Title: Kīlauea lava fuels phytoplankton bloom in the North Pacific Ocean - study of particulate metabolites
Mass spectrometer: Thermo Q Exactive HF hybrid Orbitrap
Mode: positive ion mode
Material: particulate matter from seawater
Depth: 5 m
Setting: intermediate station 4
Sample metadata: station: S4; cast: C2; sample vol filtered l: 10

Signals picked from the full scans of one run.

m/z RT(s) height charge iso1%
103.0508 36 5.9e6 - -
162.5026 36 4.3e6 - -
297.9516 36 2.8e6 2 48
122.5474 36 2.8e6 - -
331.9381 36 2.4e6 - -
177.0163 36 2.4e6 2 31
155.5125 36 2.4e6 - -
294.4637 36 2.3e6 2 36
436.9148 36 2.0e6 - -
216.4714 36 1.7e6 - -
134.4990 36 1.6e6 - -
286.4436 36 1.2e6 - -
91.0281 36 1.2e6 - -
289.9832 36 1.1e6 - -
103.5512 36 1.1e6 - -
484.8738 36 1.1e6 - -
424.8972 36 1.1e6 - -
197.5067 36 1.0e6 - -
94.0456 36 1.3e8 1 2
154.0134 36 9.3e7 2 23
100.0248 36 5.2e7 1 14
102.0343 36 5.1e7 - -
95.0444 36 2.9e7 - -
151.5108 36 2.4e7 2 23
142.5055 36 2.4e7 - -
94.5460 36 2.0e7 - -
90.5264 36 1.6e7 - -
94.5472 36 1.3e7 - -
118.0352 36 8.8e6 1 15
102.5360 36 4.6e6 - -
305.9403 36 3.2e6 2 32
95.5460 36 2.7e6 - -
195.0401 36 2.5e6 - -
101.0534 36 2.5e6 - -
91.5429 36 2.4e6 - -
156.0110 36 2.1e6 - -
185.4983 36 1.7e6 - -
111.5327 36 1.5e6 - -
99.5316 36 1.4e6 - -
176.0257 36 1.4e6 - -
446.3909 36 1.3e6 - -
185.0050 36 1.3e6 - -
290.9803 36 1.3e6 - -
417.8881 36 1.3e6 - -
183.0159 36 1.2e6 - -
176.5241 36 1.1e6 - -
299.4427 36 1.1e6 - -
139.9852 36 1.1e6 - -
311.9988 36 1.0e6 - -
324.9316 36 9.6e5 - -
164.4918 36 9.4e5 - -
174.5268 37 5.3e7 2 23
163.0187 37 4.9e7 2 23
162.0023 37 4.7e7 - -
155.0122 37 2.9e7 - -
159.4996 37 1.5e7 - -
236.9848 37 1.3e7 2 37
138.9863 37 7.8e6 - -
143.5044 37 6.8e6 - -
152.5096 37 6.8e6 2 11
140.0028 37 6.6e6 - -
147.9916 37 6.3e6 - -
133.5003 37 5.5e6 - -
111.0395 37 5.0e6 - -
222.9872 37 4.3e6 2 35
158.4831 37 3.6e6 - -
245.9722 37 3.0e6 - -
250.4728 37 2.8e6 - -
127.4784 37 2.8e6 - -
305.9584 37 2.7e6 - -
172.0062 37 2.4e6 - -
129.9811 37 2.3e6 - -
116.0022 37 2.2e6 - -
332.6040 37 2.2e6 3 87
162.5041 37 2.1e6 - -
285.4452 37 1.9e6 - -
226.4754 37 1.8e6 2 39
160.4985 37 1.8e6 - -
306.4589 37 1.8e6 - -
173.0229 37 1.8e6 - -
140.5032 37 1.6e6 - -
171.5077 37 1.5e6 - -
337.2638 37 1.5e6 3 92
337.9298 37 1.5e6 3 67
131.9964 37 1.4e6 - -
365.9270 37 1.4e6 2 60
307.4315 37 1.3e6 - -
265.4869 37 1.3e6 - -
165.5083 37 1.2e6 - -
301.4227 37 1.2e6 - -
219.4680 37 1.2e6 - -
104.0307 37 1.2e6 - -
366.9252 37 1.1e6 - -
356.9218 37 1.1e6 - -
295.4621 37 1.1e6 - -
235.4939 37 1.1e6 - -
350.9130 37 1.1e6 2 45
102.5275 37 1.1e6 - -
98.5506 37 1.1e6 - -
183.0173 37 1.1e6 - -
291.9428 37 1.0e6 - -
453.3812 37 1.0e6 - -
139.4867 37 1.0e6 - -
300.4410 37 1.0e6 - -
425.8780 37 1.0e6 - -
155.5140 37 9.6e5 - -
438.4027 37 9.5e5 - -
202.9972 37 5.6e7 1 3
150.4943 37 2.4e7 - -
171.0075 37 1.8e7 - -
182.5156 37 1.7e7 - -
175.5255 37 1.6e7 - -
164.0175 37 1.5e7 2 10
244.9736 37 9.9e6 2 25
163.0010 37 6.7e6 - -
141.4889 37 6.3e6 - -
169.9911 37 6.0e6 - -
203.9981 37 5.6e6 1 12
237.9833 37 5.6e6 2 32
304.9420 37 5.2e6 2 50
225.4767 37 4.9e6 2 37
242.4841 37 4.6e6 2 20
296.9532 37 4.5e6 2 53
288.9828 37 4.4e6 - -
233.4655 37 4.4e6 2 29
224.4602 37 3.8e6 2 29
312.9307 37 3.6e6 2 28
317.4665 37 3.3e6 2 61
325.4553 37 3.3e6 2 47
230.9760 37 3.1e6 2 23
286.9497 37 3.0e6 - -
197.0063 37 2.6e6 - -
234.4952 37 2.5e6 2 34
146.9751 37 2.5e6 - -
313.9472 37 2.4e6 2 51
385.4237 37 2.4e6 2 60
183.5143 37 2.3e6 - -
136.4836 37 2.2e6 - -
318.4648 37 2.2e6 2 54
293.4339 37 2.1e6 2 46
257.4980 37 2.0e6 2 43
252.9623 37 2.0e6 - -
149.0082 37 1.9e6 - -
302.4524 37 1.9e6 2 50
311.4577 37 1.8e6 2 45
373.9157 37 1.8e6 2 52
332.2717 37 1.8e6 - -
291.9606 37 1.7e6 2 60
377.4350 37 1.7e6 - -
386.4223 37 1.6e6 - -
445.3923 37 1.6e6 2 75
492.3622 37 1.6e6 2 70
378.4336 37 1.6e6 2 65
364.9104 37 1.5e6 - -
431.9359 37 1.5e6 1 45
313.9291 37 1.5e6 - -
184.5308 37 1.5e6 - -
190.5043 37 1.5e6 - -
393.4125 37 1.5e6 - -
134.0007 37 1.5e6 - -
221.9707 37 1.5e6 - -
377.9355 37 1.5e6 - -
359.4111 37 1.4e6 - -
386.9227 37 1.4e6 - -
159.9998 37 1.3e6 - -
243.4826 37 1.3e6 - -
232.4490 37 1.3e6 - -
330.9230 37 1.3e6 - -
360.4095 37 1.3e6 - -
284.4285 37 1.3e6 - -
292.4173 37 1.2e6 - -
484.3738 37 1.2e6 - -
314.9770 37 1.2e6 - -
372.5832 37 1.2e6 - -
447.9135 37 1.2e6 - -
321.9363 37 1.2e6 - -
225.4587 37 1.2e6 - -
503.8702 37 1.2e6 2 74
491.8640 37 1.2e6 - -
218.4514 37 1.2e6 - -
367.3999 37 1.2e6 - -
303.4689 37 1.2e6 2 62
292.9588 37 1.1e6 - -
238.9819 37 1.1e6 - -
242.9773 37 1.1e6 - -
177.9477 37 1.1e6 - -
112.9872 37 1.1e6 - -
408.9198 37 1.1e6 - -
483.3749 37 1.1e6 2 81
198.0050 37 1.1e6 - -
270.9545 37 1.1e6 - -
394.4113 37 1.1e6 - -
298.9334 37 1.1e6 - -
312.4562 37 1.1e6 - -
432.8680 37 1.1e6 - -
241.4543 37 1.1e6 - -
374.9142 37 1.0e6 - -
258.4967 37 1.0e6 - -
368.3984 37 1.0e6 - -
367.9006 37 9.8e5 - -
